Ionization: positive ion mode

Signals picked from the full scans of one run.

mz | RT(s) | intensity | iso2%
662.906 | 20 | 4.2e3 | -
396.877 | 20 | 4.2e3 | -
580.942 | 20 | 3.8e3 | -
692.759 | 20 | 3.8e3 | -
624.773 | 20 | 3.8e3 | -
511.801 | 20 | 3.7e3 | -
252.884 | 20 | 3.3e3 | -
660.813 | 20 | 3.2e3 | -
528.928 | 20 | 2.8e3 | -
404.834 | 20 | 2.8e3 | -
587.908 | 20 | 2.7e3 | -
526.765 | 20 | 1.6e4 | -
292.849 | 20 | 1.6e4 | -
428.826 | 20 | 1.6e4 | -
124.922 | 20 | 1.6e4 | -
662.739 | 20 | 1.2e4 | -
387.010 | 20 | 1.0e4 | -
192.912 | 20 | 1.0e4 | -
594.750 | 20 | 7.9e3 | -
402.983 | 20 | 7.5e3 | -
444.798 | 20 | 7.5e3 | -
360.839 | 20 | 6.1e3 | -
528.761 | 20 | 5.9e3 | -
226.952 | 20 | 4.6e3 | -
197.101 | 20 | 3.7e3 | -
606.947 | 20 | 3.7e3 | -
523.844 | 20 | 1.1e4 | -
179.092 | 20 | 2.4e3 | -
203.933 | 21 | 1.3e4 | -
213.077 | 21 | 1.2e4 | -
214.851 | 21 | 5.3e3 | -
300.973 | 21 | 4.6e3 | -
198.878 | 21 | 3.2e3 | -
156.886 | 21 | 3.1e3 | -
382.912 | 21 | 3.0e3 | -
180.904 | 21 | 9.1e3 | -
280.095 | 21 | 8.3e3 | -
164.930 | 21 | 2.6e3 | -
185.960 | 21 | 1.8e4 | -
358.187 | 21 | 1.7e4 | -
110.071 | 21 | 1.7e4 | -
399.148 | 21 | 1.7e4 | -
162.957 | 21 | 1.6e4 | -
158.092 | 21 | 1.5e4 | -
263.015 | 21 | 1.3e4 | -
169.985 | 21 | 1.2e4 | -
137.071 | 21 | 1.2e4 | -
353.055 | 21 | 9.7e3 | -
479.961 | 21 | 7.6e3 | -
321.896 | 21 | 7.2e3 | -
305.920 | 21 | 6.9e3 | -
374.100 | 21 | 5.0e3 | -
189.136 | 21 | 5.0e3 | -
280.986 | 21 | 4.5e3 | -
326.018 | 21 | 4.1e3 | -
192.026 | 21 | 3.8e3 | -
169.058 | 21 | 3.4e3 | -
457.829 | 21 | 3.1e3 | -
151.048 | 21 | 3.0e3 | -
604.851 | 21 | 3.0e3 | -
157.108 | 21 | 3.0e3 | -
425.878 | 21 | 2.6e3 | -
513.907 | 21 | 2.6e3 | -
174.896 | 21 | 2.3e3 | -
332.960 | 22 | 1.6e4 | -
124.999 | 22 | 1.2e4 | -
533.085 | 22 | 6.1e3 | -
430.010 | 22 | 5.4e3 | -
341.989 | 22 | 5.3e3 | -
350.933 | 22 | 4.9e3 | -
516.033 | 22 | 4.5e3 | -
336.952 | 22 | 4.4e3 | -
384.000 | 22 | 4.3e3 | -
696.059 | 22 | 4.1e3 | -
451.994 | 22 | 4.0e3 | -
347.039 | 22 | 3.8e3 | -
441.854 | 22 | 3.8e3 | -
331.072 | 22 | 3.8e3 | -
164.009 | 22 | 3.6e3 | -
712.034 | 22 | 3.2e3 | -
304.162 | 22 | 3.0e3 | -
373.035 | 22 | 2.9e3 | -
305.002 | 22 | 2.7e3 | -
399.974 | 22 | 2.6e3 | -
446.906 | 22 | 2.4e3 | -
283.020 | 22 | 1.4e4 | -
298.995 | 22 | 1.1e4 | -
549.058 | 22 | 1.0e4 | -
102.055 | 22 | 8.7e3 | -
565.034 | 22 | 5.6e3 | -
320.978 | 22 | 5.5e3 | -
159.077 | 22 | 5.4e3 | -
276.157 | 22 | 4.3e3 | -
674.069 | 22 | 3.6e3 | -
402.966 | 22 | 3.4e3 | -
313.054 | 22 | 3.4e3 | -
360.066 | 22 | 2.9e3 | -
357.062 | 22 | 2.5e3 | -
221.187 | 22 | 2.4e3 | -
366.074 | 22 | 2.3e3 | -
219.050 | 22 | 2.1e4 | -
126.022 | 22 | 1.2e4 | -
114.067 | 22 | 1.1e4 | -
381.082 | 22 | 7.0e3 | -
235.024 | 22 | 3.4e3 | -
335.078 | 22 | 3.2e3 | -
458.017 | 22 | 2.7e3 | -
340.022 | 22 | 2.7e3 | -
440.930 | 22 | 2.5e3 | -
129.066 | 22 | 7.3e3 | -
283.985 | 22 | 7.2e3 | -
381.966 | 22 | 6.4e3 | -
261.104 | 22 | 6.1e3 | -
419.864 | 22 | 3.2e3 | -
430.977 | 22 | 2.7e3 | -
359.924 | 22 | 2.3e3 | -
244.082 | 23 | 6.3e3 | -
365.109 | 23 | 4.7e3 | -
370.075 | 23 | 4.6e3 | -
138.054 | 23 | 4.4e3 | -
332.099 | 23 | 3.0e3 | -
668.030 | 23 | 2.3e3 | -
362.016 | 23 | 1.1e4 | -
228.978 | 23 | 9.6e3 | -
473.127 | 23 | 6.3e3 | -
311.975 | 23 | 3.7e3 | -
295.997 | 23 | 3.5e3 | -
403.090 | 23 | 3.3e3 | -
495.106 | 23 | 2.7e3 | -
414.975 | 23 | 2.7e3 | -
317.195 | 23 | 2.7e3 | -
403.946 | 23 | 2.3e3 | -
247.044 | 23 | 8.6e3 | -
346.043 | 23 | 8.6e3 | -
324.060 | 23 | 7.9e3 | -
263.018 | 23 | 5.9e3 | -
363.190 | 23 | 3.6e3 | -
369.253 | 23 | 2.7e3 | -
347.032 | 23 | 2.6e3 | -
177.007 | 23 | 2.6e3 | -
484.280 | 23 | 2.5e3 | -
375.222 | 23 | 2.4e3 | -
348.072 | 24 | 2.0e4 | -
188.130 | 24 | 1.6e4 | -
136.062 | 24 | 1.5e4 | -
246.093 | 24 | 1.3e4 | -
327.071 | 24 | 1.3e4 | -
112.050 | 24 | 1.2e4 | -
238.039 | 24 | 9.5e3 | -
176.038 | 24 | 8.7e3 | -
371.118 | 24 | 7.9e3 | -
293.948 | 24 | 5.5e3 | -
228.081 | 24 | 4.9e3 | -
332.889 | 24 | 4.1e3 | -
361.186 | 24 | 4.0e3 | -
201.034 | 24 | 3.8e3 | -
385.132 | 24 | 3.3e3 | -
370.841 | 24 | 2.7e3 | -
192.161 | 24 | 9.2e3 | -
405.211 | 24 | 8.4e3 | -
275.936 | 24 | 8.2e3 | -
172.135 | 24 | 7.6e3 | -
234.908 | 24 | 5.6e3 | -
291.908 | 24 | 2.4e3 | -
316.997 | 24 | 5.7e3 | -
223.965 | 24 | 4.8e3 | -
145.051 | 24 | 4.2e3 | -
192.033 | 24 | 3.7e3 | -
193.931 | 25 | 8.3e3 | -
161.981 | 25 | 7.0e3 | -
270.955 | 25 | 7.7e3 | -
207.990 | 25 | 3.3e3 | -
406.885 | 25 | 2.5e3 | -
203.053 | 25 | 1.5e4 | -
202.039 | 25 | 2.7e3 | -
169.038 | 25 | 2.7e3 | -
254.011 | 25 | 2.4e3 | -
233.915 | 26 | 2.7e3 | -
130.526 | 26 | 2.5e3 | -
265.026 | 26 | 7.0e3 | -
236.999 | 26 | 2.5e3 | -
179.991 | 26 | 4.3e3 | -
229.155 | 26 | 4.0e3 | -
218.154 | 26 | 3.4e3 | -
139.532 | 26 | 2.9e3 | -
204.998 | 27 | 6.4e3 | -
113.034 | 27 | 2.5e3 | -
261.911 | 27 | 2.4e3 | -
630.075 | 27 | 2.6e3 | -
112.007 | 27 | 2.6e3 | -
169.043 | 27 | 2.5e3 | -
232.016 | 28 | 7.1e3 | -
646.044 | 28 | 7.0e3 | -
223.011 | 29 | 3.7e3 | -
172.976 | 29 | 3.3e3 | -
156.042 | 29 | 4.3e3 | -
142.976 | 29 | 3.7e3 | -
112.978 | 29 | 2.6e3 | -
255.010 | 30 | 4.1e3 | -
236.995 | 30 | 3.6e3 | -
